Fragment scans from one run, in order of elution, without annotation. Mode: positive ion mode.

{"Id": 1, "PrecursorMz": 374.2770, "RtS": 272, "ions": [[159.1168, 67], [199.1477, 66], [213.1631, 59], [239.1796, 94], [245.1528, 79], [254.2030, 83], [337.2528, 64], [355.2630, 999], [356.2666, 315], [374.2761, 96]]}

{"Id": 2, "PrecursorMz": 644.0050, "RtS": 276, "ions": [[84.0348, 56], [156.9463, 58], [168.0257, 56], [302.9904, 75], [449.0757, 62], [533.7187, 60], [566.1713, 64], [602.0179, 109], [622.0267, 71], [644.0092, 999]]}

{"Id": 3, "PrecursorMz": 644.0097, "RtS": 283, "ions": [[424.9219, 70], [458.2073, 66], [558.9544, 70], [561.2783, 70], [602.0226, 105], [604.9973, 72], [634.3340, 72], [638.9986, 94], [641.4984, 70], [644.0096, 999]]}

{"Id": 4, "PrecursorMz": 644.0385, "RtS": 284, "ions": [[189.1000, 566], [281.0550, 483], [544.3536, 633], [570.9229, 599], [600.6721, 500], [605.9849, 550], [617.9586, 500], [627.4119, 583], [640.8218, 500], [641.0112, 999]]}

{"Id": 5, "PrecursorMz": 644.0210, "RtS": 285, "ions": [[84.0808, 343], [224.9563, 314], [323.0569, 352], [417.0818, 333], [472.6717, 352], [487.7596, 352], [555.6541, 314], [602.0201, 552], [640.8242, 324], [640.9956, 999]]}

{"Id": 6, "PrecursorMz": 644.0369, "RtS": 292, "ions": [[141.1001, 744], [159.0963, 697], [285.1208, 766], [359.1720, 882], [389.0571, 790], [508.1959, 720], [533.2438, 720], [583.4681, 720], [600.6752, 999], [642.0374, 697]]}

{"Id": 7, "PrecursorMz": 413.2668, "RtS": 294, "ions": [[188.0558, 73], [215.0313, 73], [244.0626, 82], [279.0904, 80], [373.2087, 77], [381.3210, 84], [401.7056, 75], [411.1917, 150], [411.2590, 80], [413.2648, 999]]}

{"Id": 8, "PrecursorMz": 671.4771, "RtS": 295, "ions": [[319.1878, 83], [337.2024, 284], [338.2037, 55], [355.2157, 178], [356.2222, 56], [373.2253, 999], [374.2281, 281], [375.2341, 46], [391.2367, 76], [671.4741, 701]]}

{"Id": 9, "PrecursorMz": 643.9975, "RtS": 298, "ions": [[177.1128, 325], [262.0952, 349], [337.0216, 372], [363.8416, 488], [366.0270, 383], [385.1764, 418], [527.3171, 349], [597.0701, 349], [602.0448, 395], [641.0050, 999]]}

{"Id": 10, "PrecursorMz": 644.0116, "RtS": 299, "ions": [[223.0316, 59], [248.8923, 33], [415.7432, 33], [437.6553, 33], [460.7225, 34], [469.3347, 35], [578.8888, 38], [640.9999, 105], [641.4927, 37], [644.0087, 999]]}

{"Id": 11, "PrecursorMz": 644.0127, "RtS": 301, "ions": [[217.1346, 109], [487.7215, 109], [525.1213, 128], [532.6038, 102], [538.2607, 99], [583.0128, 118], [596.9456, 89], [621.9655, 102], [641.0150, 131], [644.0090, 999]]}

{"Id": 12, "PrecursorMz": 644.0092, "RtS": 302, "ions": [[250.7479, 64], [361.0418, 71], [426.9332, 84], [497.1089, 66], [559.1563, 66], [560.9342, 66], [601.9955, 152], [605.1105, 73], [628.2004, 86], [644.0119, 999]]}

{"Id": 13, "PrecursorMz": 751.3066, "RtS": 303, "ions": [[98.9880, 98], [184.0502, 113], [184.0732, 276], [186.0798, 110], [237.0767, 98], [257.1036, 120], [437.1953, 999], [438.1906, 169], [439.1650, 135], [478.9824, 116]]}

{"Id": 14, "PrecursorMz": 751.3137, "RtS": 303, "ions": [[124.9995, 161], [175.0697, 104], [184.0717, 348], [185.0790, 114], [213.0725, 126], [311.2215, 104], [395.1262, 104], [437.1931, 999], [438.2007, 360], [691.5139, 152]]}

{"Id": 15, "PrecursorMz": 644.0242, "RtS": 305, "ions": [[328.8227, 453], [448.9993, 546], [452.9112, 468], [542.3615, 546], [547.9740, 500], [555.4650, 562], [609.3369, 515], [641.0053, 999], [641.2562, 484], [641.3886, 546]]}

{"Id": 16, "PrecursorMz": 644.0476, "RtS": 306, "ions": [[187.9514, 790], [217.1407, 813], [281.9581, 674], [301.6749, 999], [313.0567, 743], [333.1972, 743], [578.2183, 697], [619.0376, 697], [640.9782, 859], [641.5004, 859]]}

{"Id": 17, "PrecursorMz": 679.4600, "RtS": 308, "ions": [[194.9598, 15], [300.1447, 14], [366.1422, 16], [449.3232, 12], [474.1887, 13], [477.0177, 14], [630.8839, 13], [634.0121, 15], [661.3911, 18], [679.4608, 999]]}

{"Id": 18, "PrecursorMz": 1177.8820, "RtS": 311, "ions": [[339.2665, 32], [357.2790, 999], [358.2822, 270], [375.2878, 91], [785.5920, 322], [786.5967, 174], [787.6006, 50]]}

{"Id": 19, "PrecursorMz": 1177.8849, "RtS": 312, "ions": [[357.2788, 999], [358.2817, 219], [359.2859, 40], [375.2883, 105], [376.2974, 34], [749.5803, 31], [785.5931, 397], [786.5948, 180], [787.6066, 46]]}

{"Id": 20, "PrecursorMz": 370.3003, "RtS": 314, "ions": [[85.0286, 999], [191.1803, 316], [228.0003, 306], [231.7434, 347], [250.1443, 306], [268.2627, 887], [289.9488, 500], [297.1449, 336], [328.9958, 418], [355.9552, 693]]}

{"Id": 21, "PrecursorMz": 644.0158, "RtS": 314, "ions": [[242.9746, 49], [262.8303, 53], [429.3269, 53], [485.0602, 100], [602.0450, 54], [624.3431, 58], [631.8571, 60], [634.4012, 49], [641.0084, 237], [644.0116, 999]]}

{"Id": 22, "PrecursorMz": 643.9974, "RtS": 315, "ions": [[167.1016, 86], [180.0124, 94], [193.0595, 86], [366.0277, 91], [394.2906, 83], [434.0758, 100], [466.5139, 88], [599.9668, 83], [641.0051, 123], [644.0070, 999]]}

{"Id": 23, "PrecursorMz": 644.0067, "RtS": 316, "ions": [[273.2148, 113], [287.1796, 84], [327.9987, 105], [373.2290, 87], [414.0540, 90], [429.1009, 116], [523.0766, 92], [530.9665, 124], [641.3646, 100], [644.0116, 999]]}

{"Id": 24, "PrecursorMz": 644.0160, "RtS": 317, "ions": [[217.1194, 95], [240.8795, 95], [254.9882, 101], [319.1729, 85], [514.7515, 90], [525.7264, 77], [600.9968, 90], [609.6369, 85], [641.0027, 256], [644.0112, 999]]}

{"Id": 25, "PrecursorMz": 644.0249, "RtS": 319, "ions": [[80.0569, 850], [169.0439, 638], [375.6880, 765], [393.2231, 765], [489.9313, 680], [520.2126, 850], [527.0406, 553], [563.6102, 617], [587.3654, 744], [603.0310, 999]]}

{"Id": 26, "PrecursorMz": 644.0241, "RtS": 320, "ions": [[165.0879, 454], [203.9441, 409], [230.9273, 341], [274.9523, 318], [331.1892, 352], [441.2497, 409], [561.2973, 352], [602.0356, 556], [626.8528, 397], [641.0071, 999]]}

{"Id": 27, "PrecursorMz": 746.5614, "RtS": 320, "ions": [[184.0373, 46], [184.0739, 999], [605.5328, 42], [605.5654, 66], [606.5452, 58], [606.5684, 64], [622.0372, 48], [671.3853, 43], [733.4870, 40], [744.5776, 56]]}

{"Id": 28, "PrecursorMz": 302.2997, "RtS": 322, "ions": [[106.0832, 674], [113.0569, 725], [155.1019, 625], [176.8893, 574], [208.0052, 875], [223.0639, 649], [247.0318, 500], [256.8887, 550], [274.8883, 999], [279.0601, 600]]}

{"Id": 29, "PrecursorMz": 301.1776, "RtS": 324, "ions": [[117.0567, 141], [149.1099, 132], [161.1355, 137], [173.0002, 124], [222.0222, 120], [241.0721, 158], [253.0493, 137], [280.0919, 128], [282.2827, 999], [283.2719, 243]]}

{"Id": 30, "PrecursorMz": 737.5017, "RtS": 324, "ions": [[112.0542, 21], [118.0982, 23], [297.9051, 30], [573.0043, 21], [631.6704, 30], [643.9919, 24], [671.5845, 21], [697.0746, 26], [699.0316, 20], [737.5044, 999]]}

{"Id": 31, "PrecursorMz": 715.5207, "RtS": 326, "ions": [[117.0916, 999], [175.1318, 570], [184.0728, 516], [233.0344, 87], [233.1786, 142], [405.7779, 90], [448.2174, 98], [595.0515, 98], [692.2214, 93], [715.5192, 148]]}

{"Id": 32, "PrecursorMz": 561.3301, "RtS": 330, "ions": [[111.0812, 799], [170.0734, 699], [223.0618, 674], [240.2382, 674], [365.0132, 674], [409.9693, 749], [426.2626, 799], [490.7797, 899], [527.1553, 999], [549.9982, 924]]}

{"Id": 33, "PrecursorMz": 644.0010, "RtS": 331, "ions": [[172.9937, 755], [203.0365, 707], [219.9215, 804], [331.0040, 707], [348.1641, 731], [380.1244, 731], [500.7689, 902], [513.8361, 926], [600.0130, 853], [602.0093, 999]]}

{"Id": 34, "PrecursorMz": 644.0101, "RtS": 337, "ions": [[117.0902, 127], [159.1146, 141], [172.9447, 124], [184.0780, 124], [334.1622, 131], [508.0214, 117], [524.2729, 114], [532.9905, 114], [557.2856, 111], [644.0109, 999]]}

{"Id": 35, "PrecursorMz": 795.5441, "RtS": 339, "ions": [[175.0319, 64], [184.0756, 235], [273.9639, 87], [498.4218, 44], [511.2665, 44], [600.5088, 49], [641.2778, 50], [651.0432, 44], [678.0014, 44], [795.5419, 999]]}

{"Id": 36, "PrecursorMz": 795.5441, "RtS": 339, "ions": [[140.0724, 33], [184.0708, 149], [283.0578, 33], [325.1612, 29], [347.1650, 35], [378.9759, 30], [622.0365, 37], [703.5137, 43], [793.3355, 33], [795.5431, 999]]}

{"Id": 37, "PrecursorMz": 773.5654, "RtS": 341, "ions": [[86.0993, 104], [117.0922, 537], [175.1329, 261], [184.0735, 999], [185.0760, 178], [233.1739, 106], [271.1230, 90], [523.3929, 97], [598.1754, 104], [770.5948, 160]]}

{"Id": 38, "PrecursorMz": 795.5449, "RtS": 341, "ions": [[105.1054, 16], [154.9971, 17], [176.1480, 18], [184.0721, 96], [199.1501, 19], [622.0350, 17], [747.9352, 18], [791.6191, 17], [793.4835, 22], [795.5452, 999]]}

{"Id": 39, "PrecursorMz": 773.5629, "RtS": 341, "ions": [[86.0989, 60], [117.0928, 211], [175.1321, 290], [176.1438, 69], [184.0727, 999], [185.0754, 100], [292.2068, 69], [407.2999, 97], [770.5993, 66], [772.0322, 60]]}

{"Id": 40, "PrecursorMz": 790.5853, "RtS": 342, "ions": [[104.1037, 72], [184.0733, 999], [233.1763, 69], [479.1242, 50], [670.2819, 50], [765.1706, 50], [786.5893, 66], [787.5989, 63], [788.6231, 211], [790.5960, 66]]}

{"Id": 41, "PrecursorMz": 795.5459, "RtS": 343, "ions": [[136.9158, 36], [175.1293, 30], [184.0732, 140], [457.2744, 30], [488.2887, 31], [571.0455, 30], [655.5699, 42], [675.0825, 31], [678.0560, 32], [795.5498, 999]]}

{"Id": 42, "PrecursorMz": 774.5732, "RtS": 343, "ions": [[117.0950, 68], [184.0721, 999], [185.0753, 65], [233.1761, 54], [466.3488, 39], [573.4785, 47], [597.2550, 40], [601.0585, 38], [675.3600, 40], [772.6177, 280]]}

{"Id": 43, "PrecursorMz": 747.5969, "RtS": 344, "ions": [[184.0745, 999], [185.0751, 48], [605.5543, 165], [606.5501, 114], [744.5837, 71], [745.5975, 46], [747.6021, 147]]}

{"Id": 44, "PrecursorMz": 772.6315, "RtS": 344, "ions": [[136.0878, 54], [184.0724, 999], [185.0801, 52], [240.9274, 55], [257.0207, 57], [360.0081, 70], [451.1274, 54], [768.5800, 91], [769.5707, 68], [772.6224, 540]]}

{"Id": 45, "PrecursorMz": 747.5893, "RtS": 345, "ions": [[184.0744, 999], [185.0737, 30], [597.0228, 33], [605.5515, 155], [606.5492, 47], [744.5883, 46], [745.5844, 41]]}

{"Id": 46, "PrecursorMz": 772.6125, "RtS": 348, "ions": [[104.1056, 46], [184.0738, 999], [209.1219, 50], [366.8525, 56], [639.8198, 54], [664.8401, 50], [722.8960, 51], [770.5604, 57], [770.6097, 53], [772.6229, 287]]}

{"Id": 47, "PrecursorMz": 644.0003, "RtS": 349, "ions": [[263.7743, 439], [317.0559, 999], [447.9583, 453], [461.2088, 573], [535.2734, 399], [541.0330, 546], [581.2795, 346], [604.9492, 519], [610.4462, 359], [641.5051, 652]]}

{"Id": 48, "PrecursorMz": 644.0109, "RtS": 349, "ions": [[152.0716, 86], [330.6680, 92], [344.1164, 92], [516.3105, 103], [557.2831, 135], [602.0308, 94], [613.0154, 112], [617.3256, 86], [642.4066, 97], [644.0159, 999]]}

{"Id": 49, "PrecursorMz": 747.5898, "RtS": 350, "ions": [[95.0854, 34], [125.0001, 34], [184.0744, 999], [185.0758, 89], [605.5517, 181], [606.5540, 103], [744.6036, 44], [745.5814, 45]]}

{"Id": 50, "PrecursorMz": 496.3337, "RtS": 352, "ions": [[174.1455, 93], [184.0723, 999], [185.0759, 65], [235.0739, 75], [239.2334, 93], [260.0536, 70], [275.0091, 68], [313.2718, 86], [376.9985, 68], [494.2570, 65]]}

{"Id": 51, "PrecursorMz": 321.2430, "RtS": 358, "ions": [[83.0860, 24], [125.0928, 19], [165.0566, 20], [221.1706, 19], [221.2280, 19], [228.9789, 21], [281.2384, 51], [313.0859, 38], [319.2195, 37], [321.2395, 999]]}

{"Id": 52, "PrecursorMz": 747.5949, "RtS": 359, "ions": [[124.9996, 69], [184.0735, 999], [605.5495, 155], [606.5572, 45], [744.6068, 46], [747.6039, 116]]}

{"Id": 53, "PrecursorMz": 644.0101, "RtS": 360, "ions": [[155.0128, 84], [281.0378, 98], [317.0604, 96], [324.2799, 76], [389.0141, 81], [399.2353, 86], [523.1995, 105], [641.0056, 103], [641.3265, 76], [644.0131, 999]]}

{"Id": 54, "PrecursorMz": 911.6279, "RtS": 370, "ions": [[104.1062, 66], [171.0050, 64], [184.0730, 85], [260.9470, 66], [266.1146, 87], [459.2822, 79], [622.0394, 70], [622.3003, 73], [633.2208, 66], [911.6287, 999]]}

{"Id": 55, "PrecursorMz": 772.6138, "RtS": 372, "ions": [[104.1051, 39], [184.0738, 999], [185.0737, 94], [632.5793, 38], [768.5854, 47], [769.6064, 46], [770.6135, 77], [772.6212, 269]]}

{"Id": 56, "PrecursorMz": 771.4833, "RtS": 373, "ions": [[184.0746, 999], [337.2741, 33], [575.2313, 34], [709.5091, 48], [768.5401, 47], [768.5810, 55], [769.5618, 34], [769.6005, 34]]}

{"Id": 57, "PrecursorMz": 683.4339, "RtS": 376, "ions": [[234.1393, 61], [247.2018, 53], [322.0732, 59], [338.9251, 53], [396.7888, 68], [480.2055, 59], [597.3409, 61], [603.4492, 49], [680.4625, 83], [683.4368, 999]]}

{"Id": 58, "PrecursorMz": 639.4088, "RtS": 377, "ions": [[234.0161, 43], [245.1458, 70], [340.2119, 52], [392.9817, 64], [473.8187, 44], [482.6551, 54], [598.9385, 51], [601.4138, 44], [606.2125, 44], [639.4118, 999]]}

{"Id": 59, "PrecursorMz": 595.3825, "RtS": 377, "ions": [[139.0736, 61], [339.2893, 153], [341.2321, 108], [347.1405, 71], [389.3030, 59], [403.1414, 73], [509.2766, 110], [550.2925, 63], [577.2704, 69], [595.3857, 999]]}

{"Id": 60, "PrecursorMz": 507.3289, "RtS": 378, "ions": [[142.0268, 29], [163.0507, 46], [256.9283, 34], [369.3517, 31], [405.0822, 31], [447.3979, 34], [462.0379, 47], [470.0145, 32], [505.5379, 30], [507.3272, 999]]}

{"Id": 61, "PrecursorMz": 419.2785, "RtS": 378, "ions": [[157.0170, 39], [245.1295, 36], [312.0292, 37], [339.2129, 39], [357.0079, 44], [361.2570, 39], [375.0788, 34], [392.3503, 47], [417.3732, 40], [419.2749, 999]]}

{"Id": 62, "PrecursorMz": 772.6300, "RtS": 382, "ions": [[124.9987, 33], [184.0739, 999], [185.0839, 79], [770.6022, 51]]}

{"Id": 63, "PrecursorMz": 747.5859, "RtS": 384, "ions": [[124.9987, 33], [184.0731, 999], [185.0773, 46], [605.5499, 105], [606.5531, 47], [744.5911, 43], [745.5937, 42]]}

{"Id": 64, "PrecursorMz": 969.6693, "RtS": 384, "ions": [[252.2737, 58], [391.9386, 67], [509.3222, 58], [574.6825, 65], [605.0209, 71], [797.0947, 58], [868.1697, 56], [952.2999, 67], [965.7230, 60], [969.6694, 999]]}

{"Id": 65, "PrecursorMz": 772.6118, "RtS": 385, "ions": [[184.0728, 999], [185.0763, 60], [631.5768, 41], [769.5834, 51], [770.5974, 81], [772.6200, 265]]}

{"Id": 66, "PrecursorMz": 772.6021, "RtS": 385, "ions": [[125.0000, 55], [184.0734, 999], [185.0752, 84], [186.0772, 39], [337.2773, 30], [770.6129, 108]]}

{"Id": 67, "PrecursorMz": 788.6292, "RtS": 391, "ions": [[184.0735, 999], [185.0778, 82], [786.5992, 89]]}

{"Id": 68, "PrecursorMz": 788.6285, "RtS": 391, "ions": [[184.0735, 999], [185.0777, 41], [786.6013, 145]]}

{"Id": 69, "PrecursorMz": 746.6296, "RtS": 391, "ions": [[184.0740, 999], [185.0768, 35], [605.5549, 79], [606.5551, 38], [744.5917, 57]]}

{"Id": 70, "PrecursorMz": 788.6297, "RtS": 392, "ions": [[125.0026, 40], [184.0728, 999], [786.6034, 114], [788.6181, 212]]}

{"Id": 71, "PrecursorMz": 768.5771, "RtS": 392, "ions": [[125.0004, 45], [184.0726, 999], [185.0748, 52], [563.5442, 41], [709.5201, 71], [710.5068, 33], [766.5831, 35]]}

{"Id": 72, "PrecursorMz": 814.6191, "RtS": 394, "ions": [[146.9772, 85], [184.0733, 999], [185.0759, 80], [216.8744, 51], [264.2719, 55], [274.0914, 110], [752.5778, 47], [810.6016, 94], [811.5975, 121], [812.6090, 159]]}

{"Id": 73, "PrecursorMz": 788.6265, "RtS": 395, "ions": [[184.0739, 999], [185.0750, 68], [786.6030, 92], [788.6229, 226]]}

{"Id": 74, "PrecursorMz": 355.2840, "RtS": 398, "ions": [[95.0156, 28], [107.0548, 39], [117.0731, 30], [149.0576, 28], [296.2635, 30], [299.2275, 41], [331.2961, 102], [338.3365, 47], [353.2450, 50], [355.2805, 999]]}

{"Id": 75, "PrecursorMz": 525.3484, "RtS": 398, "ions": [[88.0343, 85], [184.0733, 864], [215.0559, 89], [339.2856, 180], [341.3047, 561], [342.3084, 198], [354.2967, 83], [421.2764, 264], [508.3260, 123], [525.3517, 999]]}

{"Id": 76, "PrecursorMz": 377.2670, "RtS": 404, "ions": [[151.1552, 48], [184.0741, 54], [202.0248, 42], [245.1007, 43], [304.1666, 52], [343.2373, 69], [374.4614, 42], [375.2636, 40], [375.3733, 51], [377.2661, 999]]}

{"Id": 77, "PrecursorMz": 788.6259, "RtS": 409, "ions": [[184.0739, 999], [185.0789, 95], [786.6023, 77], [788.6199, 228]]}

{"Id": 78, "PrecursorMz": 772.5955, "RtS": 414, "ions": [[86.0972, 30], [184.0735, 999], [185.0788, 64], [768.5908, 33], [769.5926, 52], [770.6111, 60]]}

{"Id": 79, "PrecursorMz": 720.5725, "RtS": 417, "ions": [[125.0015, 56], [184.0741, 999], [185.0753, 35], [718.5660, 42]]}

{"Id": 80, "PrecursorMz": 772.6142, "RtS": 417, "ions": [[125.0012, 37], [184.0735, 999], [185.0777, 47], [768.5928, 39], [770.5889, 38], [772.6232, 370]]}

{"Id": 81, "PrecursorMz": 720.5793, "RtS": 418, "ions": [[124.9995, 36], [184.0738, 999], [185.0777, 51], [718.5693, 77]]}

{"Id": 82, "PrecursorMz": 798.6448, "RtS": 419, "ions": [[124.9991, 39], [146.9830, 63], [184.0728, 999], [185.0786, 85], [655.5652, 36], [736.5427, 55], [795.5952, 52], [796.5434, 39], [796.6274, 276], [798.6417, 103]]}

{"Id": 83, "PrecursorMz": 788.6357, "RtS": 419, "ions": [[184.0735, 999], [185.0765, 55], [786.6014, 107]]}

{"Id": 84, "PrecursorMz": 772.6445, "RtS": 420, "ions": [[125.0010, 53], [184.0733, 999], [185.0757, 71], [768.5966, 39], [770.6027, 57]]}

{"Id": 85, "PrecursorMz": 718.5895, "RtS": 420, "ions": [[184.0735, 999], [185.0763, 105]]}

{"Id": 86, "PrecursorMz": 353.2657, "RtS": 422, "ions": [[104.0587, 77], [117.0736, 136], [119.0893, 71], [131.0933, 82], [187.1094, 100], [319.0240, 74], [331.3076, 80], [338.3452, 259], [351.2064, 80], [353.2654, 999]]}

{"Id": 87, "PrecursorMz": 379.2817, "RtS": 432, "ions": [[89.0658, 64], [167.1219, 48], [184.0749, 52], [297.1436, 60], [331.2146, 143], [335.1783, 103], [356.4241, 54], [368.9984, 64], [377.1864, 56], [379.2823, 999]]}

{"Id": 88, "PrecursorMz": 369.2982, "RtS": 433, "ions": [[85.0778, 100], [137.0638, 76], [147.1149, 86], [216.8987, 60], [288.7327, 64], [309.3279, 67], [310.3101, 60], [367.1438, 62], [367.2208, 81], [369.2976, 999]]}

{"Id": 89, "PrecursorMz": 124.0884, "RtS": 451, "ions": [[84.0450, 30], [115.9663, 52], [116.9695, 49], [124.0875, 999]]}

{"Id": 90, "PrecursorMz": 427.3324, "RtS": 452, "ions": [[85.0301, 85], [145.0149, 79], [166.0863, 203], [190.9632, 118], [310.1311, 79], [346.1937, 92], [363.2083, 108], [365.2278, 82], [367.2837, 111], [427.3382, 999]]}

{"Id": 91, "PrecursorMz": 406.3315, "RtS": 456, "ions": [[140.9878, 474], [144.9548, 610], [184.0708, 440], [209.1884, 423], [265.2695, 372], [339.2269, 525], [357.2277, 474], [360.3280, 627], [361.3269, 999], [398.3260, 423]]}

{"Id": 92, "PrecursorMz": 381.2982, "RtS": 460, "ions": [[77.0048, 64], [109.0891, 48], [141.1664, 56], [184.0735, 137], [264.2591, 69], [338.3444, 62], [359.2221, 50], [379.2869, 62], [379.3153, 62], [381.3006, 999]]}

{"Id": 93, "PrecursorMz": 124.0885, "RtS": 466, "ions": [[83.0605, 100], [115.9650, 27], [116.9356, 58], [124.0877, 999]]}

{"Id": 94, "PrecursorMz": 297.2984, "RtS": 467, "ions": [[84.0822, 32], [97.0994, 32], [210.1310, 49], [238.2545, 43], [252.2463, 32], [252.8776, 81], [256.2627, 999], [257.1808, 55], [257.2646, 184], [279.2056, 35]]}

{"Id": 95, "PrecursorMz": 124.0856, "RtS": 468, "ions": [[123.0548, 42], [123.0907, 106], [123.9573, 68], [124.0406, 29], [124.0881, 999]]}

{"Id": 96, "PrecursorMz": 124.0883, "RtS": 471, "ions": [[83.0630, 32], [116.9557, 27], [124.0869, 999]]}

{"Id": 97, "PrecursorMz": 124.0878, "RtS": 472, "ions": [[83.0643, 59], [84.0569, 38], [107.0637, 47], [124.0886, 999]]}

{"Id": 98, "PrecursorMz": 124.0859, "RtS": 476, "ions": [[123.0801, 55], [124.0408, 96], [124.0503, 91], [124.0867, 999]]}

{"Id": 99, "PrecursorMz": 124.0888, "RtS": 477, "ions": [[107.0569, 37], [124.0873, 999]]}

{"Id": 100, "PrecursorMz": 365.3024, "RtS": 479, "ions": [[184.0728, 301], [206.1578, 424], [240.8549, 410], [249.9471, 287], [252.8752, 356], [318.8785, 301], [325.0775, 274], [341.1821, 301], [363.1676, 835], [365.3020, 999]]}

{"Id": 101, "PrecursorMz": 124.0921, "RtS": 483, "ions": [[116.9695, 999]]}

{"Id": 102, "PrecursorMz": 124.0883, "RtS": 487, "ions": [[82.0632, 30], [83.0610, 28], [107.0466, 30], [124.0872, 999]]}

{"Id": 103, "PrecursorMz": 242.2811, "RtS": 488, "ions": [[85.1035, 171], [95.0930, 110], [109.0941, 100], [116.9590, 79], [139.0890, 64], [185.1141, 61], [187.0849, 61], [199.1006, 61], [238.8754, 70], [242.2834, 999]]}

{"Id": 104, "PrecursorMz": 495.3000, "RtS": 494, "ions": [[170.9333, 38], [213.0864, 43], [261.2465, 34], [281.0748, 45], [323.8650, 34], [368.7990, 45], [393.2502, 59], [408.7880, 52], [461.2991, 56], [495.2951, 999]]}

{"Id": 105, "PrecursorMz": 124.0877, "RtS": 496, "ions": [[97.0753, 22], [124.0872, 999]]}

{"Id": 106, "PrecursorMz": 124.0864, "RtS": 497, "ions": [[83.0631, 18], [124.0876, 999]]}

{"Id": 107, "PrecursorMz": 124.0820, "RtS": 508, "ions": [[112.9543, 999], [115.9623, 533], [119.9571, 599]]}

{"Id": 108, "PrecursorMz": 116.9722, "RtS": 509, "ions": [[74.9338, 266], [76.9336, 999], [85.0394, 228], [92.9483, 835], [110.9541, 291], [116.9750, 607]]}

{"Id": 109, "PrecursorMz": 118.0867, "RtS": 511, "ions": [[76.9332, 57], [118.0868, 999]]}

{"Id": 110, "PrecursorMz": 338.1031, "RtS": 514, "ions": [[83.0862, 98], [114.0901, 295], [128.1073, 103], [140.0704, 108], [176.9876, 103], [179.0789, 93], [222.9778, 113], [277.1726, 93], [336.1842, 103], [338.1052, 999]]}

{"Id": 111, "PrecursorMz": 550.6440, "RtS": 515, "ions": [[165.1476, 225], [200.1276, 233], [226.9506, 216], [280.9000, 208], [282.2820, 283], [298.3459, 999], [299.2991, 216], [340.9527, 216], [472.3612, 192], [530.3320, 425]]}

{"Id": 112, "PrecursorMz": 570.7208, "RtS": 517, "ions": [[82.9475, 80], [140.0675, 99], [181.0837, 67], [184.8897, 73], [233.1746, 69], [293.2356, 58], [567.6642, 62], [568.4429, 58], [568.5660, 256], [570.7186, 999]]}

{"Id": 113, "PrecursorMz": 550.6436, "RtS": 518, "ions": [[175.1311, 509], [187.0576, 294], [191.0032, 264], [218.9131, 264], [253.9738, 313], [296.3332, 382], [298.3403, 999], [300.3521, 313], [394.4001, 255], [548.3428, 274]]}

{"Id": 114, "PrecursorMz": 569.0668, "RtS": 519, "ions": [[81.0319, 838], [117.0860, 500], [226.9590, 573], [267.2974, 529], [282.2788, 999], [310.3166, 485], [362.9247, 779], [389.2508, 573], [531.3049, 514], [567.2785, 529]]}

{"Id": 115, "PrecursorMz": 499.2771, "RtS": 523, "ions": [[165.9232, 82], [226.9638, 118], [284.8094, 283], [302.8233, 77], [381.2292, 118], [404.7588, 77], [446.7076, 70], [448.3727, 72], [497.3789, 116], [499.2727, 999]]}

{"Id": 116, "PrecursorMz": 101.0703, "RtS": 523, "ions": [[98.0076, 110], [101.0714, 999]]}

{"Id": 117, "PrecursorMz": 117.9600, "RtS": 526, "ions": [[76.9358, 434], [93.9401, 396], [117.9594, 999]]}

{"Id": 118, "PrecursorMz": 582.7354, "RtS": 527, "ions": [[82.9487, 455], [99.0826, 443], [117.0913, 999], [184.8854, 683], [185.8964, 405], [186.1265, 607], [447.3089, 443], [451.3764, 506], [496.8252, 443], [558.0168, 986]]}

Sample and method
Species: Homo sapiens
Acquired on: impact
Run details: method: C18 reverse phase, ESI positive, Maxis Impact HD; time: day 0; material: feces; extract: ethanol-water (9:1); clinical group: healthy
Dataset: Malawi Legume Study
